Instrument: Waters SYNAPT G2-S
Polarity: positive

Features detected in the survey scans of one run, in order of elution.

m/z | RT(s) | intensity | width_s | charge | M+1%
247.080 | 39 | 1.7e3 | 3 | - | -
164.071 | 39 | 1.2e3 | 5 | - | -
160.061 | 39 | 1.2e3 | 6 | - | -
200.128 | 39 | 1.1e3 | 7 | - | -
108.045 | 39 | 9.8e2 | 14 | - | -
315.083 | 39 | 7.6e2 | 6 | - | -
347.156 | 39 | 4.9e2 | 5 | - | -
248.113 | 40 | 6.2e3 | 4 | - | -
1029.290 | 40 | 6.0e3 | 4 | - | -
429.079 | 40 | 5.8e3 | 5 | - | -
112.051 | 40 | 5.1e3 | 7 | - | -
314.084 | 40 | 4.5e3 | 4 | - | -
1013.315 | 40 | 4.4e3 | 4 | - | -
297.084 | 40 | 3.2e3 | 3 | - | -
409.074 | 40 | 3.0e3 | 4 | - | -
273.155 | 40 | 2.6e3 | 6 | - | -
241.032 | 40 | 2.5e3 | 3 | - | -
391.026 | 40 | 2.4e3 | 4 | - | -
253.080 | 40 | 2.3e3 | 4 | - | -
244.094 | 40 | 2.2e3 | 3 | - | -
413.105 | 40 | 2.1e3 | 5 | - | -
393.100 | 40 | 2.1e3 | 6 | - | -
281.111 | 40 | 2.0e3 | 3 | - | -
199.107 | 40 | 2.0e3 | 5 | - | -
241.082 | 40 | 1.8e3 | 6 | - | -
275.135 | 40 | 1.6e3 | 3 | - | -
276.108 | 40 | 1.5e3 | 9 | - | -
256.082 | 40 | 1.1e3 | 4 | - | -
363.068 | 40 | 9.3e2 | 6 | - | -
529.162 | 40 | 9.0e2 | 8 | - | -
290.137 | 40 | 7.0e2 | 6 | - | -
402.019 | 40 | 6.5e2 | 8 | - | -
288.121 | 40 | 4.1e2 | 9 | - | -
155.082 | 41 | 7.0e3 | 6 | - | -
198.038 | 41 | 5.5e3 | 3 | - | -
364.063 | 41 | 5.0e3 | 4 | - | -
188.092 | 41 | 2.3e3 | 9 | - | -
381.117 | 41 | 2.1e3 | 6 | - | -
238.072 | 41 | 2.1e3 | 7 | - | -
408.053 | 41 | 1.8e3 | 5 | - | -
197.005 | 41 | 1.6e3 | 4 | - | -
247.129 | 41 | 1.6e3 | 9 | - | -
190.107 | 41 | 1.5e3 | 6 | - | -
286.091 | 41 | 1.4e3 | 8 | - | -
302.135 | 41 | 9.7e2 | 12 | - | -
308.122 | 41 | 9.7e2 | 5 | - | -
274.092 | 41 | 9.4e2 | 6 | - | -
243.043 | 41 | 9.1e2 | 5 | - | -
347.094 | 41 | 8.0e2 | 8 | - | -
359.192 | 41 | 7.4e2 | 13 | - | -
325.111 | 41 | 7.1e2 | 7 | - | -
315.157 | 41 | 6.6e2 | 10 | - | -
187.072 | 41 | 6.6e2 | 10 | - | -
270.110 | 41 | 6.1e2 | 9 | - | -
215.139 | 42 | 7.0e3 | 4 | - | -
155.045 | 42 | 6.6e3 | 5 | - | -
269.074 | 42 | 6.2e3 | 4 | - | -
145.050 | 42 | 5.6e3 | 5 | - | -
157.097 | 42 | 5.5e3 | 4 | - | -
342.118 | 42 | 4.2e3 | 5 | - | -
175.119 | 42 | 3.1e3 | 4 | - | -
284.099 | 42 | 2.8e3 | 4 | - | -
185.092 | 42 | 2.7e3 | 7 | - | -
156.077 | 42 | 2.5e3 | 5 | - | -
289.175 | 42 | 1.9e3 | 5 | - | -
178.087 | 42 | 1.6e3 | 6 | - | -
224.139 | 42 | 1.2e3 | 6 | - | -
353.084 | 42 | 1.2e3 | 5 | - | -
114.092 | 42 | 9.5e2 | 12 | - | -
203.103 | 42 | 8.3e2 | 8 | - | -
239.102 | 42 | 7.4e2 | 8 | - | -
136.039 | 42 | 7.3e2 | 6 | - | -
330.118 | 43 | 6.6e3 | 3 | - | -
142.087 | 43 | 5.5e3 | 4 | - | -
168.066 | 43 | 5.4e3 | 3 | - | -
273.109 | 43 | 5.2e3 | 4 | - | -
195.113 | 43 | 5.1e3 | 7 | - | -
141.066 | 43 | 4.7e3 | 5 | - | -
351.159 | 43 | 4.6e3 | 4 | - | -
216.123 | 43 | 4.3e3 | 3 | - | -
332.134 | 43 | 4.1e3 | 3 | - | -
172.097 | 43 | 3.8e3 | 4 | - | -
280.139 | 43 | 3.7e3 | 3 | - | -
154.061 | 43 | 3.7e3 | 4 | - | -
410.075 | 43 | 3.3e3 | 3 | - | -
154.050 | 43 | 2.9e3 | 4 | - | -
154.087 | 43 | 2.7e3 | 5 | - | -
219.134 | 43 | 2.7e3 | 5 | - | -
112.113 | 43 | 2.3e3 | 4 | - | -
291.104 | 43 | 2.2e3 | 3 | - | -
242.114 | 43 | 2.0e3 | 4 | - | -
275.160 | 43 | 2.0e3 | 4 | - | -
137.060 | 43 | 1.9e3 | 9 | - | -
196.108 | 43 | 1.9e3 | 6 | - | -
307.080 | 43 | 9.5e2 | 5 | - | -
183.076 | 43 | 7.8e2 | 21 | - | -
244.118 | 44 | 5.7e3 | 4 | - | -
144.066 | 44 | 5.6e3 | 5 | - | -
144.113 | 44 | 4.6e3 | 3 | - | -
152.057 | 44 | 4.5e3 | 4 | - | -
303.156 | 44 | 4.3e3 | 4 | - | -
442.191 | 44 | 3.9e3 | 5 | - | -
259.079 | 44 | 2.3e3 | 4 | - | -
186.113 | 44 | 2.2e3 | 5 | - | -
319.160 | 44 | 2.0e3 | 6 | - | -
140.107 | 44 | 2.0e3 | 5 | - | -
234.134 | 44 | 1.7e3 | 9 | - | -
243.098 | 44 | 1.6e3 | 4 | - | -
406.182 | 44 | 1.3e3 | 4 | - | -
209.092 | 44 | 1.1e3 | 19 | - | -
476.174 | 44 | 1.1e3 | 5 | - | -
300.120 | 44 | 9.2e2 | 11 | - | -
254.102 | 44 | 8.2e2 | 9 | - | -
256.130 | 44 | 8.1e2 | 10 | - | -
289.055 | 45 | 3.3e3 | 5 | - | -
102.055 | 45 | 2.8e3 | 5 | - | -
196.073 | 45 | 2.4e3 | 5 | - | -
272.113 | 45 | 2.3e3 | 11 | - | -
148.060 | 45 | 1.4e3 | 7 | - | -
288.107 | 45 | 1.1e3 | 7 | - | -
122.060 | 46 | 5.4e3 | 4 | - | -
152.034 | 46 | 5.2e3 | 4 | - | -
383.048 | 46 | 4.8e3 | 6 | - | -
367.075 | 46 | 3.9e3 | 3 | - | -
162.059 | 46 | 3.5e3 | 4 | - | -
124.076 | 46 | 3.0e3 | 4 | - | -
110.060 | 46 | 2.9e3 | 4 | - | -
246.109 | 46 | 2.3e3 | 4 | - | -
288.203 | 46 | 1.7e3 | 4 | - | -
533.220 | 46 | 1.7e3 | 6 | - | -
162.076 | 46 | 1.2e3 | 7 | - | -
244.131 | 46 | 1.1e3 | 7 | - | -
303.119 | 46 | 1.1e3 | 7 | - | -
220.064 | 46 | 8.8e2 | 9 | - | -
314.109 | 46 | 6.7e2 | 9 | - | -
127.061 | 47 | 4.2e3 | 4 | - | -
110.035 | 47 | 3.6e3 | 5 | - | -
201.087 | 47 | 3.0e3 | 4 | - | -
218.114 | 47 | 3.0e3 | 4 | - | -
115.087 | 47 | 2.6e3 | 6 | - | -
203.049 | 47 | 2.4e3 | 5 | - | -
423.191 | 47 | 2.3e3 | 3 | - | -
162.022 | 47 | 2.1e3 | 6 | - | -
135.005 | 47 | 2.1e3 | 5 | - | -
134.060 | 47 | 1.6e3 | 7 | - | -
226.118 | 47 | 1.4e3 | 9 | - | -
246.041 | 47 | 1.4e3 | 8 | - | -
199.021 | 47 | 1.4e3 | 6 | - | -
298.054 | 47 | 8.4e2 | 7 | - | -
243.134 | 47 | 7.4e2 | 22 | - | -
517.094 | 48 | 7.0e3 | 5 | - | -
171.113 | 48 | 6.5e3 | 4 | - | -
459.090 | 48 | 6.0e3 | 5 | - | -
233.113 | 48 | 4.9e3 | 8 | - | -
443.116 | 48 | 4.4e3 | 5 | - | -
180.102 | 48 | 3.8e3 | 5 | - | -
220.129 | 48 | 3.6e3 | 5 | - | -
113.072 | 48 | 3.5e3 | 6 | - | -
370.074 | 48 | 3.4e3 | 5 | - | -
316.102 | 48 | 3.4e3 | 7 | - | -
398.068 | 48 | 3.4e3 | 5 | - | -
192.102 | 48 | 2.9e3 | 4 | - | -
292.140 | 48 | 2.3e3 | 6 | - | -
228.068 | 48 | 1.7e3 | 8 | - | -
306.155 | 48 | 1.7e3 | 8 | - | -
216.087 | 48 | 1.6e3 | 5 | - | -
617.241 | 48 | 1.5e3 | 5 | - | -
140.119 | 48 | 1.4e3 | 6 | - | -
304.142 | 48 | 1.3e3 | 12 | - | -
174.124 | 48 | 1.3e3 | 5 | - | -
242.102 | 48 | 1.2e3 | 11 | - | -
167.118 | 48 | 1.0e3 | 7 | - | -
218.138 | 48 | 9.1e2 | 7 | - | -
278.087 | 48 | 8.3e2 | 5 | - | -
147.077 | 48 | 8.1e2 | 4 | - | -
310.100 | 48 | 6.5e2 | 14 | - | -
348.051 | 48 | 5.4e2 | 6 | - | -
264.054 | 49 | 7.2e3 | 5 | - | -
166.050 | 49 | 5.1e3 | 5 | - | -
170.045 | 49 | 5.0e3 | 7 | - | -
112.087 | 49 | 5.0e3 | 4 | - | -
240.134 | 49 | 4.2e3 | 8 | - | -
124.040 | 49 | 3.9e3 | 5 | - | -
430.197 | 49 | 3.9e3 | 5 | - | -
200.037 | 49 | 3.8e3 | 4 | 1 | 24
203.139 | 49 | 3.8e3 | 9 | - | -
135.030 | 49 | 3.8e3 | 8 | - | -
218.048 | 49 | 2.8e3 | 8 | - | -
295.129 | 49 | 2.6e3 | 5 | - | -
185.129 | 49 | 2.2e3 | 5 | - | -
184.097 | 49 | 1.8e3 | 6 | - | -
210.077 | 49 | 1.7e3 | 5 | - | -
274.128 | 49 | 1.2e3 | 9 | - | -
212.092 | 49 | 1.1e3 | 11 | - | -
136.039 | 49 | 1.1e3 | 5 | - | -
304.150 | 51 | 5.9e3 | 6 | - | -
168.114 | 51 | 5.4e3 | 6 | - | -
122.025 | 51 | 4.8e3 | 10 | - | -
227.103 | 51 | 4.3e3 | 11 | - | -
162.056 | 51 | 3.9e3 | 5 | - | -
217.118 | 51 | 3.3e3 | 7 | - | -
438.143 | 51 | 3.0e3 | 4 | - | -
420.197 | 51 | 2.7e3 | 6 | - | -
189.124 | 51 | 2.6e3 | 6 | - | -
179.118 | 51 | 2.3e3 | 5 | - | -
140.035 | 51 | 2.3e3 | 7 | - | -
168.076 | 51 | 2.0e3 | 7 | - | -
288.119 | 51 | 1.9e3 | 12 | - | -
112.040 | 51 | 1.6e3 | 16 | - | -
204.087 | 51 | 1.5e3 | 6 | - | -
245.124 | 51 | 1.5e3 | 14 | - | -
326.091 | 51 | 1.4e3 | 7 | - | -
156.114 | 51 | 1.4e3 | 7 | - | -
212.091 | 51 | 1.3e3 | 23 | - | -
258.079 | 51 | 1.1e3 | 6 | - | -
198.113 | 51 | 9.4e2 | 6 | - | -
202.072 | 51 | 9.0e2 | 8 | - | -
399.069 | 52 | 6.5e3 | 5 | 1 | 19
167.071 | 52 | 6.5e3 | 5 | - | -
383.095 | 52 | 6.2e3 | 5 | - | -
156.066 | 52 | 5.7e3 | 5 | - | -
180.052 | 52 | 5.6e3 | 4 | - | -
184.060 | 52 | 5.1e3 | 8 | - | -
245.150 | 52 | 4.6e3 | 5 | - | -
208.062 | 52 | 4.3e3 | 6 | - | -
347.156 | 52 | 3.3e3 | 6 | - | -
243.145 | 52 | 2.5e3 | 4 | - | -
223.107 | 52 | 1.9e3 | 8 | - | -
198.088 | 52 | 1.8e3 | 7 | - | -
370.052 | 52 | 1.5e3 | 8 | - | -
156.981 | 52 | 1.5e3 | 7 | - | -
266.068 | 52 | 1.5e3 | 4 | - | -
332.097 | 52 | 1.4e3 | 7 | - | -
354.080 | 52 | 1.4e3 | 5 | - | -
186.022 | 52 | 1.2e3 | 5 | - | -
275.124 | 52 | 1.1e3 | 7 | - | -
308.113 | 52 | 1.1e3 | 8 | - | -
149.060 | 52 | 9.7e2 | 7 | - | -
250.038 | 52 | 9.4e2 | 5 | - | -
350.181 | 52 | 9.1e2 | 9 | - | -
310.139 | 52 | 5.3e2 | 11 | - | -
220.082 | 53 | 5.9e3 | 4 | - | -
119.017 | 53 | 3.7e3 | 4 | - | -
191.037 | 53 | 3.6e3 | 4 | - | -
225.086 | 53 | 3.1e3 | 4 | - | -
100.076 | 53 | 3.1e3 | 4 | - | -
164.057 | 53 | 2.4e3 | 7 | - | -
143.082 | 53 | 2.3e3 | 4 | - | -
253.118 | 53 | 1.7e3 | 8 | - | -
152.081 | 53 | 1.5e3 | 7 | - | -
121.065 | 53 | 1.4e3 | 5 | - | -
118.087 | 53 | 1.3e3 | 6 | - | -
257.113 | 53 | 1.3e3 | 15 | - | -
210.087 | 53 | 1.0e3 | 6 | - | -
437.128 | 53 | 8.4e2 | 9 | - | -
605.167 | 53 | 8.1e2 | 6 | - | -
178.050 | 53 | 7.7e2 | 10 | - | -
197.128 | 53 | 6.9e2 | 13 | - | -
290.069 | 53 | 5.3e2 | 8 | - | -
110.072 | 53 | 4.4e2 | 11 | - | -
421.084 | 54 | 6.7e3 | 4 | 1 | 12
130.087 | 54 | 5.0e3 | 4 | - | -
214.119 | 54 | 3.2e3 | 3 | - | -
176.092 | 54 | 3.1e3 | 4 | - | -
483.084 | 54 | 2.2e3 | 3 | - | -
197.092 | 54 | 2.1e3 | 10 | - | -
162.022 | 54 | 1.8e3 | 4 | - | -
179.082 | 54 | 1.7e3 | 3 | - | -
256.094 | 54 | 1.7e3 | 8 | - | -
226.108 | 54 | 1.6e3 | 4 | - | -
270.110 | 54 | 1.6e3 | 10 | - | -
201.124 | 54 | 1.3e3 | 5 | - | -
359.156 | 54 | 1.2e3 | 16 | - | -
243.044 | 54 | 8.4e2 | 10 | - | -
358.113 | 54 | 7.0e2 | 7 | - | -
126.023 | 54 | 4.0e2 | 5 | - | -
214.107 | 54 | 4.0e2 | 11 | - | -
315.166 | 55 | 6.4e3 | 3 | - | -
187.108 | 55 | 6.0e3 | 4 | - | -
160.076 | 55 | 6.0e3 | 4 | - | -
269.111 | 55 | 5.1e3 | 4 | - | -
293.122 | 55 | 4.0e3 | 3 | - | -
169.097 | 55 | 4.0e3 | 7 | - | -
124.076 | 55 | 3.7e3 | 4 | - | -
329.145 | 55 | 2.7e3 | 4 | - | -
141.103 | 55 | 2.5e3 | 3 | - | -
285.085 | 55 | 2.5e3 | 3 | - | -
134.082 | 55 | 2.5e3 | 4 | - | -
242.065 | 55 | 2.3e3 | 5 | - | -
139.087 | 55 | 1.7e3 | 6 | - | -
223.020 | 55 | 1.6e3 | 4 | - | -
212.103 | 55 | 1.6e3 | 5 | - | -
247.129 | 55 | 1.4e3 | 4 | - | -
195.026 | 55 | 1.1e3 | 5 | - | -
185.042 | 55 | 9.0e2 | 8 | - | -
230.047 | 55 | 5.7e2 | 7 | - | -
180.102 | 56 | 4.0e3 | 5 | - | -
286.139 | 56 | 3.8e3 | 5 | - | -
113.024 | 56 | 3.6e3 | 3 | - | -
158.082 | 56 | 2.7e3 | 6 | - | -
416.155 | 56 | 2.2e3 | 5 | - | -
227.140 | 56 | 2.2e3 | 10 | - | -
183.113 | 56 | 2.1e3 | 8 | - | -
370.073 | 56 | 2.0e3 | 3 | - | -
488.176 | 56 | 1.9e3 | 5 | - | -
228.085 | 56 | 1.9e3 | 4 | - | -
371.058 | 56 | 1.9e3 | 6 | - | -
506.187 | 56 | 1.6e3 | 5 | - | -
621.142 | 56 | 1.5e3 | 8 | - | -
327.067 | 56 | 7.0e2 | 7 | - | -
147.077 | 56 | 6.8e2 | 7 | - | -
237.124 | 56 | 6.3e2 | 11 | - | -
330.118 | 56 | 5.5e2 | 8 | - | -
128.071 | 57 | 5.7e3 | 4 | - | -
304.102 | 57 | 5.7e3 | 3 | - | -
163.062 | 57 | 4.0e3 | 3 | - | -
289.090 | 57 | 3.3e3 | 3 | - | -
370.172 | 57 | 3.0e3 | 3 | - | -
278.125 | 57 | 2.4e3 | 3 | - | -
259.075 | 57 | 2.4e3 | 4 | - | -
317.171 | 57 | 1.2e3 | 5 | - | -
180.066 | 57 | 1.2e3 | 5 | - | -
773.340 | 57 | 1.0e3 | 4 | - | -
176.074 | 57 | 9.0e2 | 4 | - | -
165.103 | 57 | 9.0e2 | 15 | - | -
223.109 | 57 | 5.0e2 | 8 | - | -
307.079 | 58 | 5.5e3 | 3 | - | -
306.149 | 58 | 2.6e3 | 3 | - | -
226.119 | 58 | 2.5e3 | 6 | - | -
196.097 | 58 | 2.3e3 | 4 | - | -
319.065 | 58 | 1.1e3 | 5 | - | -
442.098 | 59 | 5.4e3 | 3 | - | -
258.109 | 59 | 4.7e3 | 4 | - | -
198.076 | 59 | 4.2e3 | 4 | - | -
185.056 | 59 | 4.0e3 | 6 | - | -
211.108 | 59 | 2.1e3 | 4 | - | -
168.029 | 59 | 2.0e3 | 4 | - | -
142.050 | 59 | 1.9e3 | 4 | - | -
143.082 | 59 | 1.8e3 | 5 | - | -
383.071 | 59 | 1.7e3 | 5 | - | -
412.084 | 59 | 1.6e3 | 6 | - | -
399.044 | 59 | 9.6e2 | 6 | - | -
185.092 | 60 | 4.2e3 | 4 | - | -
122.060 | 60 | 4.2e3 | 5 | - | -
215.139 | 60 | 4.0e3 | 4 | - | -
202.017 | 60 | 3.7e3 | 3 | - | -
423.089 | 60 | 2.8e3 | 3 | 1 | 22
167.082 | 60 | 2.5e3 | 7 | - | -
188.092 | 60 | 2.2e3 | 7 | - | -
133.032 | 60 | 2.2e3 | 3 | - | -
206.102 | 60 | 2.0e3 | 5 | - | -
149.071 | 60 | 2.0e3 | 5 | - | -
270.095 | 60 | 1.6e3 | 4 | - | -
367.172 | 60 | 1.4e3 | 7 | - | -
313.053 | 60 | 1.2e3 | 4 | - | -
274.092 | 60 | 8.5e2 | 5 | - | -
250.074 | 60 | 7.4e2 | 8 | - | -
284.159 | 60 | 6.3e2 | 3 | - | -
227.053 | 60 | 5.0e2 | 5 | - | -
235.072 | 60 | 4.8e2 | 7 | - | -
488.200 | 60 | 4.0e2 | 6 | - | -
126.092 | 61 | 6.3e3 | 4 | - | -
225.123 | 61 | 4.8e3 | 4 | - | -
223.144 | 61 | 4.7e3 | 3 | - | -
132.102 | 61 | 3.9e3 | 3 | - | -
305.089 | 61 | 3.6e3 | 3 | - | -
311.124 | 61 | 3.5e3 | 4 | - | -
289.116 | 61 | 3.2e3 | 3 | - | -
249.124 | 61 | 3.1e3 | 3 | - | -
259.165 | 61 | 2.6e3 | 3 | - | -
194.081 | 61 | 2.5e3 | 3 | - | -
179.118 | 61 | 1.7e3 | 6 | - | -
340.063 | 61 | 1.4e3 | 4 | - | -
128.107 | 61 | 8.7e2 | 4 | - | -
348.051 | 61 | 8.6e2 | 7 | - | -
314.067 | 61 | 7.8e2 | 5 | - | -
164.108 | 61 | 7.2e2 | 4 | - | -
269.161 | 61 | 6.7e2 | 9 | - | -
203.050 | 61 | 4.6e2 | 8 | - | -
251.064 | 62 | 4.0e3 | 4 | - | -
361.208 | 62 | 3.8e3 | 3 | - | -
237.087 | 62 | 3.0e3 | 5 | - | -
402.143 | 62 | 2.2e3 | 4 | - | -
616.256 | 62 | 1.9e3 | 5 | - | -
137.059 | 62 | 1.6e3 | 7 | - | -
287.073 | 62 | 1.5e3 | 5 | - | -
107.050 | 62 | 1.1e3 | 7 | - | -
298.093 | 62 | 1.1e3 | 7 | - | -
303.047 | 62 | 1.1e3 | 5 | - | -
332.077 | 62 | 1.0e3 | 9 | - | -
282.132 | 62 | 9.2e2 | 14 | - | -
267.586 | 62 | 7.3e2 | 4 | - | -
279.134 | 62 | 6.7e2 | 7 | - | -
111.043 | 62 | 5.6e2 | 22 | - | -
158.913 | 62 | 4.4e2 | 6 | - | -
363.067 | 62 | 4.1e2 | 8 | - | -
330.040 | 62 | 3.6e2 | 10 | - | -
192.066 | 62 | 3.5e2 | 8 | - | -
150.055 | 63 | 6.4e3 | 4 | - | -
151.062 | 63 | 6.1e3 | 3 | - | -
